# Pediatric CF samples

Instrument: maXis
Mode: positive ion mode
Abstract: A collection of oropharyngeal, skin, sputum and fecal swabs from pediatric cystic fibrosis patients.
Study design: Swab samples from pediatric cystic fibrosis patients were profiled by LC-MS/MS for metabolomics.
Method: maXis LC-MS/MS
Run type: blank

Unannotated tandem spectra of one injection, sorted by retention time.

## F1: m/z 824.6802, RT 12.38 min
83.0861   5
111.1166   6
145.0997   6
158.9630   6
177.1131   8
226.9529   10
233.2358   5
255.2304   100
256.2283   22
271.2660   6
283.1495   5
297.2741   5
333.2088   6
351.2462   5
381.2267   5
429.2991   5
492.3887   6
494.2879   5
631.4749   6
757.5752   6
822.6459   7
824.6892   14

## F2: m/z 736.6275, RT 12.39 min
115.0720   4
117.0904   10
166.1241   5
175.1305   4
233.1780   7
255.2302   100
256.2312   13
283.2661   9
284.2690   5
297.2767   9
298.2764   4
411.3657   5
447.3079   5

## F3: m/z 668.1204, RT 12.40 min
117.0913   28
175.1333   38
186.1233   32
233.1713   44
371.2369   20
380.2423   42
380.7472   22
389.2520   54
409.2624   25
438.2877   54
438.7903   21
447.2917   58
448.2991   20
467.3040   22
505.3343   63
563.3727   39
621.4164   27
622.4236   24
664.5583   54
665.5630   72
666.5604   25
668.1202   100

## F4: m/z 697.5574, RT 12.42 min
141.0132   5
141.0535   4
201.1138   4
255.2297   15
256.2310   6
283.2553   4
284.2652   5
295.1969   3
311.2917   9
347.2566   5
383.2149   6
387.2532   6
389.2366   4
401.2421   4
413.2656   7
416.2815   5
627.4338   5
631.4736   4
694.6024   5
695.5145   15
695.5739   28
697.5562   100

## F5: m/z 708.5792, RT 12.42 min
135.1184   11
151.1095   14
221.1182   16
223.1309   13
252.1842   10
261.1446   16
267.1569   18
279.1578   12
279.1949   13
297.1706   22
310.2738   12
311.2992   14
312.2920   11
343.2258   13
361.2326   33
362.2344   11
365.1335   57
366.1392   13
411.3645   25
667.1162   12
705.5693   20
708.5836   100

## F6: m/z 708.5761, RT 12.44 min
106.8960   10
163.1435   11
221.2195   11
223.1373   19
226.9544   13
227.1476   10
267.1633   11
273.2198   11
297.1673   11
361.2336   63
365.1353   100
366.1370   20
371.2488   15
396.2782   11
411.3492   11
425.2646   13
445.2617   10
636.3674   10
705.4592   13
706.4960   12
706.5726   15
708.5801   70

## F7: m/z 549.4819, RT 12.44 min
81.1136   8
95.0865   7
145.1008   23
147.0133   7
147.1223   11
151.0730   15
226.9533   7
227.2014   37
234.2119   9
240.9791   10
245.0251   14
254.2657   10
256.1903   8
262.2547   24
283.2690   26
284.2622   22
311.3194   15
337.0992   22
373.3909   8
481.2576   8
547.3422   9
549.4891   100

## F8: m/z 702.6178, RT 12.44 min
157.1173   8
226.9502   17
229.1699   7
283.2585   11
309.2783   100
310.2809   15
311.2925   18
312.2984   8
362.9226   12
373.0972   7
397.3779   8
430.9165   10
547.3988   8
632.4612   14
632.5499   16
683.6306   8
685.5917   11
698.5640   16
699.5347   31
700.4958   14
700.5614   19
702.6264   30

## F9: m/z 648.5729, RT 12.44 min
81.0837   7
98.9815   6
121.0987   8
125.0940   9
151.1108   8
183.1006   7
190.1747   6
201.1647   7
215.1815   11
224.0902   6
255.2291   100
256.2370   28
258.1951   6
279.2254   7
311.2059   6
327.2217   7
333.2156   6
337.1046   76
337.1998   9
338.1050   9
367.2205   6
646.4986   8

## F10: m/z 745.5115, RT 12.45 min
115.0741   27
117.0915   44
157.1221   57
175.1326   54
184.0751   27
215.1425   38
233.1760   30
389.2409   33
390.2577   25
409.2661   23
409.7636   23
438.2782   25
447.2894   41
467.3098   25
505.3279   35
563.3723   36
622.4365   23
737.4956   43
741.5844   100
742.5887   99
743.5862   38
745.5150   87

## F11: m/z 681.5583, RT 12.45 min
111.1249   8
133.1036   8
207.1425   8
215.1817   9
337.1021   49
338.1144   15
343.2310   13
365.1342   89
365.2143   8
366.1390   30
367.2200   11
385.2310   15
395.2872   10
409.2432   8
409.3673   8
481.3694   8
511.4101   8
646.6063   10
664.6277   10
679.4579   11
679.5533   26
681.5629   100

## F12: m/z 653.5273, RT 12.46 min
151.1115   10
175.1293   4
184.8877   4
233.0295   4
233.1709   6
265.2679   5
279.2632   5
292.2234   4
309.2835   10
311.2069   5
315.1528   9
337.1022   56
338.1046   7
339.1151   5
341.2099   11
343.2171   8
367.2294   4
369.2399   17
370.2487   4
371.2536   6
651.5461   23
653.5306   100

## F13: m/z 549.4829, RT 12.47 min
103.0440   12
122.0664   7
133.0996   10
151.0762   7
163.1085   8
176.0378   9
207.2141   8
209.9794   9
211.0710   10
227.1936   7
228.2039   15
241.2321   8
245.0149   9
277.0420   8
283.2608   82
283.3029   8
284.2641   49
296.2958   7
411.2981   7
420.1452   10
546.9976   7
549.4800   100

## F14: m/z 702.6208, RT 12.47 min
95.0887   9
99.1154   8
117.0862   8
131.0692   9
133.1020   8
158.9647   13
164.0789   8
226.9486   12
227.1879   8
253.0740   10
283.2599   16
309.2763   100
310.2827   25
311.2909   49
356.0773   8
359.1783   8
377.2272   9
387.2431   8
388.3171   11
411.3562   11
415.2825   12
699.5641   36

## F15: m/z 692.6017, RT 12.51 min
255.2295   100
256.2346   17
283.2642   7
284.2668   6
297.2798   6
667.4492   11
667.7858   7

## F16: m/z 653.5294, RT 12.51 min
87.0458   4
115.0796   4
117.0890   6
139.0733   3
145.1122   6
199.1479   4
233.1672   6
256.2343   5
257.2380   11
317.1589   6
329.1997   4
337.1041   40
338.1066   14
341.1985   4
343.2193   7
367.2285   8
369.2327   8
371.2520   7
373.2385   7
481.2973   4
651.5501   30
653.5314   100

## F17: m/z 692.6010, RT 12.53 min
209.1545   5
255.2302   100
256.2350   18
283.2647   12
284.2725   5
297.2780   6
690.5623   6

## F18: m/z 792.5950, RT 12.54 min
99.0825   9
101.0591   9
117.0915   14
175.1418   8
187.1486   12
203.1375   8
211.2421   9
226.9414   9
256.0950   9
307.2631   18
434.9491   8
447.2907   10
455.3228   9
466.3129   11
505.3478   9
732.5556   8
788.6102   12
788.8910   9
789.5768   15
789.6363   16
790.6098   11
792.5922   100

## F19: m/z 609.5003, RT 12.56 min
133.0845   5
149.0196   5
166.0942   9
187.1325   5
200.9521   10
231.2193   5
239.0934   5
264.2772   7
267.1561   7
283.2589   6
283.3444   5
299.1655   11
309.2780   19
312.2087   5
325.2159   6
326.9805   6
341.3189   5
436.4781   7
439.1434   6
595.5583   6
607.4997   14
609.5060   100

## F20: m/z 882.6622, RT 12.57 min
127.1464   9
133.0836   13
143.1057   9
178.1146   9
191.1066   12
195.0954   9
214.1383   9
295.1818   9
299.1603   9
299.2683   9
311.2932   30
327.1985   12
338.1572   9
339.3294   9
457.3553   14
595.4139   10
599.4312   9
821.6282   10
879.6682   26
880.6619   34
880.8122   14
882.6711   100

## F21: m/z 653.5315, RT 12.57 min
107.0845   5
135.1215   5
137.1107   3
149.0954   5
169.0831   3
175.1287   5
195.0992   5
256.2361   6
283.2628   5
284.2671   3
311.0231   3
311.1983   6
317.1719   8
337.1031   45
338.1110   8
343.2218   8
365.1345   3
369.2347   5
371.2526   5
446.2657   4
651.5501   21
653.5314   100

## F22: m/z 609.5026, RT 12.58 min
134.9885   6
149.0440   4
151.0697   4
158.0151   5
182.9339   4
226.9480   8
234.1413   4
239.0952   5
251.0871   4
259.1705   4
283.1408   4
299.1709   6
300.8962   4
307.2177   4
309.2925   6
323.1964   5
355.0842   6
520.5421   4
606.3979   4
607.4498   4
607.5025   8
609.5072   100

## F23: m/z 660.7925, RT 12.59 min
115.0756   25
117.0902   71
157.1191   25
175.1334   97
186.1245   13
215.1433   23
233.1730   90
251.1835   22
291.2160   30
309.2781   100
310.2876   16
311.2914   33
331.2154   14
367.2666   25
389.2485   40
407.3000   22
447.2921   63
505.3336   52
563.3768   59
621.4142   41
657.5118   24
658.5109   28

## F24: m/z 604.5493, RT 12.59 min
133.0854   12
135.0776   8
143.1088   18
169.0994   9
176.1374   8
191.0251   8
193.1202   9
195.0995   8
195.9626   8
207.1031   15
255.2329   100
255.2722   8
256.2347   22
262.1574   7
290.1796   9
291.1948   9
319.2272   11
335.1390   8
365.1342   11
365.2796   7
602.4688   11
602.5532   11

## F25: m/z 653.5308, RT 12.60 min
145.1017   3
153.0925   3
163.1346   4
175.0356   4
183.1175   3
195.1009   3
241.2424   3
256.2348   12
283.2655   6
285.0589   3
309.2730   4
311.1839   4
317.1735   6
329.2077   5
337.1027   51
338.1077   15
343.2221   4
367.2108   5
369.2429   4
650.5051   4
651.5518   35
653.5303   100

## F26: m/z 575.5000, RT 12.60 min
93.0715   14
103.0750   23
121.0635   14
153.1282   16
194.0296   15
235.1289   83
236.1259   16
236.1475   19
261.1106   44
261.1456   41
295.2228   16
309.2794   69
310.2781   22
311.8635   13
319.2727   12
353.9155   14
373.1547   14
437.1893   16
508.7616   14
573.4712   19
573.5258   13
575.4959   100

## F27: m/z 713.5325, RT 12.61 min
143.1054   9
147.1150   13
153.1068   9
231.1769   9
265.1805   9
309.2772   29
343.2106   10
370.2410   10
387.2452   10
401.2277   64
402.2322   9
403.2426   14
503.3196   9
561.3543   11
667.4624   24
668.0998   10
680.6215   9
710.5957   14
711.1448   34
711.5003   26
711.5544   20
713.5329   100

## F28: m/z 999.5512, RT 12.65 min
337.1040   100
338.1069   18
339.1089   6
685.4337   11

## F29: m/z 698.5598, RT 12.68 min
143.1057   9
158.1053   10
163.0745   10
177.1320   12
197.0102   15
207.1401   17
226.9465   18
253.0733   11
283.2574   20
307.2584   18
309.1376   9
309.2813   13
311.2957   11
387.2528   13
411.2444   10
627.4261   12
631.4633   17
695.4356   10
695.4880   18
695.5844   68
696.5867   56
698.5630   100

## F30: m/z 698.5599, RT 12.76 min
115.0973   7
131.0785   6
158.9775   6
205.1086   7
207.1326   10
211.1274   6
226.9550   23
251.1339   7
307.2615   18
309.2792   8
385.2218   16
411.2841   9
621.4425   6
631.4614   8
678.9468   6
695.5754   68
695.6340   9
696.4819   9
696.5280   9
696.5759   29
696.6459   10
698.5577   100

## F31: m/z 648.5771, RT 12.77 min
255.2303   100
256.2321   18
283.2629   16
319.1861   5
337.1018   29

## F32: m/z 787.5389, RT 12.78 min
109.1026   5
117.0893   8
124.0864   100
125.0855   8
125.1103   5
173.1151   5
184.0776   9
217.1183   5
262.2528   5
271.8297   6
287.1443   5
307.2644   17
486.2896   4
720.6263   5
763.8542   4
764.1899   9
764.4055   5
764.8543   5
783.5952   9
783.6526   6
784.6219   9
785.5867   12

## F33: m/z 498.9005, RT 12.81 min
90.9767   100
95.0848   4
107.0823   5
137.0982   5
156.9970   5
158.9625   64
161.0310   5
162.0134   7
162.9975   9
174.1285   8
197.0970   5
206.8918   6
226.9492   13
249.9915   7
261.0977   5
261.1152   7
263.0327   4
265.9356   5
283.2596   25
296.0986   6
365.1304   8
369.1440   6

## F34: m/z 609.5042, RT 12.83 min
81.0741   3
105.0755   2
125.0899   2
133.0969   2
158.9676   2
200.9511   3
217.0844   2
255.2328   5
256.2597   2
257.2328   2
260.1197   3
272.9766   2
295.2028   4
297.3178   2
309.2839   2
327.2034   3
353.2579   2
415.9448   3
462.4368   2
582.3972   2
607.5151   5
609.5066   100

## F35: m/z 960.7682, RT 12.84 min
115.0831   5
137.1300   5
149.1362   5
193.1092   6
195.1317   8
226.9519   11
241.1557   5
305.2445   5
309.2773   100
310.2811   25
310.3525   5
350.2617   6
431.9205   6
475.5250   6
505.2829   5
685.4313   5
699.5524   7
838.6266   5
893.7125   5
957.6875   12
958.7371   9
960.7622   13

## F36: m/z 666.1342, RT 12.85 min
117.0913   21
157.1248   13
175.1308   38
186.1234   28
233.1736   26
273.1848   14
291.2152   18
351.2282   14
371.2395   13
389.2499   25
447.2926   27
467.3068   15
505.3311   45
506.3389   16
551.3217   29
563.3737   26
607.3827   23
621.4174   19
663.4537   17
663.5488   100
664.4434   17
664.5576   49

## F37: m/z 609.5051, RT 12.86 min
133.0824   1
141.1339   2
163.1049   2
200.9440   1
201.1590   3
255.2596   1
256.2338   7
268.2971   1
284.2585   2
295.1706   2
295.2025   5
309.2756   2
309.3362   1
310.3102   1
311.2857   1
377.2182   2
496.8333   3
525.3427   2
549.4721   1
583.8914   1
607.5223   10
609.5034   100

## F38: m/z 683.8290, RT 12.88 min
115.0766   25
117.0892   47
175.1318   69
233.1745   68
273.1859   24
291.2184   29
331.2078   24
389.2493   40
438.2833   27
447.2947   55
448.2922   26
505.3282   39
563.3732   32
607.3886   45
608.3967   40
621.4094   30
622.4249   25
663.4506   100
664.4565   87
665.4698   32
679.4689   28
681.5499   31

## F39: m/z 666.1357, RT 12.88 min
157.1209   22
175.1325   27
197.1137   16
226.9526   19
233.1723   25
309.2810   17
325.1936   17
331.2091   13
365.1326   15
389.2479   14
438.2919   13
447.2927   18
467.3038   17
505.3454   16
551.3345   25
561.3536   15
563.3739   43
607.3876   21
621.4117   21
663.5458   100
664.4624   17
664.5436   54

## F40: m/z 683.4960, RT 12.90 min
115.0734   25
117.0918   38
157.1205   21
175.1306   65
186.1258   17
233.1737   28
291.2198   17
389.2544   21
438.2860   15
447.2903   39
505.3354   31
506.3337   14
551.3291   15
563.3723   23
607.3899   50
608.3951   32
621.4155   33
663.4528   100
664.4530   53
665.4567   23
679.4622   31
681.5429   16

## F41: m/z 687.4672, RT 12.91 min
115.0762   7
157.1216   6
175.1349   14
186.1223   11
215.1418   9
233.1705   9
244.1639   6
247.8264   9
389.2459   16
409.2744   12
438.2826   7
438.7948   9
447.2966   10
467.3053   6
505.3299   11
506.3384   6
563.3720   12
621.4271   10
679.4589   12
685.4352   100
685.5427   7
687.4623   22

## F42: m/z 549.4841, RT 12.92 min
109.0974   4
139.0386   5
147.0144   5
162.9993   3
164.9201   4
177.1295   6
219.2166   4
226.9589   3
229.0047   4
233.1267   4
255.2318   3
265.2438   3
270.3114   3
282.3093   4
283.2123   4
283.2641   11
284.2675   12
292.2506   3
369.1122   4
414.1786   4
546.3403   3
549.4875   100

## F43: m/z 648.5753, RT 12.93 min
255.2303   100
256.2360   14
283.2623   13
284.2652   7
297.2795   7
307.1833   5
337.1022   25

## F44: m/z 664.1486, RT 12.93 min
87.0484   27
117.0932   40
175.1346   47
183.1014   29
226.9544   68
233.1708   44
298.9644   27
305.8694   39
311.2919   36
369.2346   27
389.2426   38
438.2824   47
447.2932   33
505.3465   38
552.3317   42
563.3711   42
607.3785   29
608.3923   31
621.4068   42
660.5259   35
661.5418   100
662.5391   46

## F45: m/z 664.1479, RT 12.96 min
111.0819   32
117.0924   56
157.0989   55
175.1320   61
226.9503   100
313.1936   65
331.2020   50
345.2369   33
372.2423   34
379.2540   37
409.2681   53
447.2914   87
448.2950   50
505.3370   37
551.3259   92
563.3704   45
607.3950   45
608.3918   45
622.4214   50
661.5309   87
662.5266   34
662.5939   45

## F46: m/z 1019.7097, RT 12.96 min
115.0727   19
117.0924   29
157.1214   36
175.1283   25
193.1412   12
215.1449   14
233.1758   20
302.2067   19
303.2136   12
505.3429   19
563.3728   14
621.4355   13
679.4493   16
912.6120   14
1007.7106   12
1015.7253   13
1016.2277   54
1016.7261   100
1017.2347   100
1017.7414   35
1018.1810   13
1019.7095   80

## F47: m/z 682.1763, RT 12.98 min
117.0904   31
157.1221   21
175.1315   100
186.1238   37
215.1616   16
233.1736   72
244.1649   21
291.2166   34
302.2057   17
313.1964   16
337.1048   26
365.1318   61
438.2842   17
447.2921   60
467.3034   17
505.3332   40
563.3721   42
621.4181   29
663.4542   47
664.4536   35
679.4645   20
680.4731   22

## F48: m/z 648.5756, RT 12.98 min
81.0704   4
98.9835   9
119.0870   5
147.0775   4
157.1010   4
177.1113   6
239.0976   6
252.1346   8
255.2305   100
256.2331   26
283.2599   34
284.2686   9
297.2770   14
298.2837   5
309.2802   6
312.3000   4
337.1025   53
338.1103   13
393.2891   5
473.2509   4
645.4965   6

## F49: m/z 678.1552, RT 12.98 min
117.0902   40
161.1309   14
175.1329   56
233.1755   29
251.1725   13
309.2812   19
337.1070   60
365.1336   100
366.1366   42
389.2545   20
447.2903   13
447.3094   16
467.3119   16
500.3779   14
551.3083   13
563.3655   18
607.3921   44
616.4633   13
663.4574   32
664.4584   29
675.5168   18
676.5797   13

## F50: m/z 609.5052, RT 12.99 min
133.0852   2
133.1028   4
149.1294   2
161.1348   2
191.1054   2
193.1562   2
228.1379   2
237.1506   2
256.2318   2
283.2614   5
295.2017   17
303.2111   2
309.2729   2
365.1339   3
471.0638   2
525.8906   2
546.0313   2
606.5242   2
607.4077   3
607.4632   3
607.5292   9
609.5043   100

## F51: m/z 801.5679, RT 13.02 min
99.0813   60
117.0931   67
157.1223   43
175.1305   30
197.1128   21
233.1767   100
291.2145   71
313.2052   25
380.2449   20
389.2439   27
409.2680   36
447.2950   51
496.3254   29
503.3138   24
563.3726   43
621.4213   33
679.4631   23
737.5090   34
795.5502   45
799.5771   35
799.6256   22
799.6523   23

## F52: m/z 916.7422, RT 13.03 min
81.0711   6
147.1034   6
157.1174   5
203.1811   9
218.1940   6
227.0541   6
277.9341   5
309.2767   100
310.2798   15
333.1997   6
354.3015   10
365.1288   10
576.5425   5
590.4716   6
638.4866   6
641.4557   8
663.5213   6
729.5594   7
781.6000   9
912.7170   6
913.7207   15
914.6591   13

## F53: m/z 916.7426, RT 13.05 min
109.0729   5
155.1052   5
158.9640   6
309.2766   100
310.2824   12
387.2573   5
465.3384   6
913.6742   6
913.7283   7
914.6942   10
914.8026   5
916.7521   13

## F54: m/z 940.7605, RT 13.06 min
113.1302   5
163.0762   6
265.1663   5
283.2630   100
284.2666   21
333.1960   6
373.3027   5
415.3425   5
436.8879   7
441.3071   7
443.3378   7
548.4321   7
576.4919   5
634.3754   7
679.4603   5
682.5551   5
707.5649   5
853.6025   6
937.6967   5
938.6630   5
938.7375   8
940.7551   18

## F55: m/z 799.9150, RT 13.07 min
157.1230   24
158.1251   21
175.1301   45
233.1759   100
234.1786   29
244.1670   32
247.8280   18
291.2165   18
349.2585   21
389.2514   23
438.2833   19
447.2903   22
467.3189   21
505.3342   45
563.3796   36
564.3882   18
621.4174   19
679.4655   59
737.5065   32
795.5402   24
796.6287   18
797.6271   64

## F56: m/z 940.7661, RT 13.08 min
83.0487   5
117.1064   5
119.0819   5
133.0838   9
206.1535   6
283.2610   100
284.2684   21
286.1843   6
315.2886   14
324.9942   6
352.2570   5
450.2546   5
516.2844   5
531.3569   6
569.3308   5
604.4454   5
623.4914   6
645.4567   5
764.5077   5
793.9626   7
938.7219   5
940.7653   47

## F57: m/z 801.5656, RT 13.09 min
115.0768   43
117.0905   53
157.1211   65
175.1303   100
186.1224   26
197.1186   25
206.1372   26
215.1606   33
233.1725   53
291.2144   37
438.2894   37
447.2928   58
467.3113   47
485.3289   27
496.3278   27
505.3346   26
563.3791   27
679.4579   46
737.4926   31
795.5444   51
798.6531   38
799.6469   32

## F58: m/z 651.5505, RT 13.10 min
167.1053   5
226.9533   5
255.2315   8
337.1037   100
338.1087   23
339.1076   7
651.5449   23

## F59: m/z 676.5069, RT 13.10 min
117.0925   12
157.1217   6
175.1295   9
200.9502   5
226.9482   7
233.1796   16
337.1023   35
362.2433   5
365.1336   100
366.1408   5
389.2709   7
404.2721   5
404.9272   5
407.2970   5
447.2888   8
505.3244   5
621.4199   8
663.4536   8
673.5346   20
673.9638   4
674.5356   8
676.5033   7

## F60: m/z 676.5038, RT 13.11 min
115.0739   6
117.0923   12
120.0876   5
157.1213   6
175.1310   22
200.9464   5
226.9510   8
233.1748   10
309.2858   7
331.1595   5
332.2185   6
337.1028   43
365.1340   100
366.1376   8
389.2511   8
447.2923   19
465.3734   5
487.3309   5
505.3308   19
621.4134   7
673.5321   10
674.5425   12
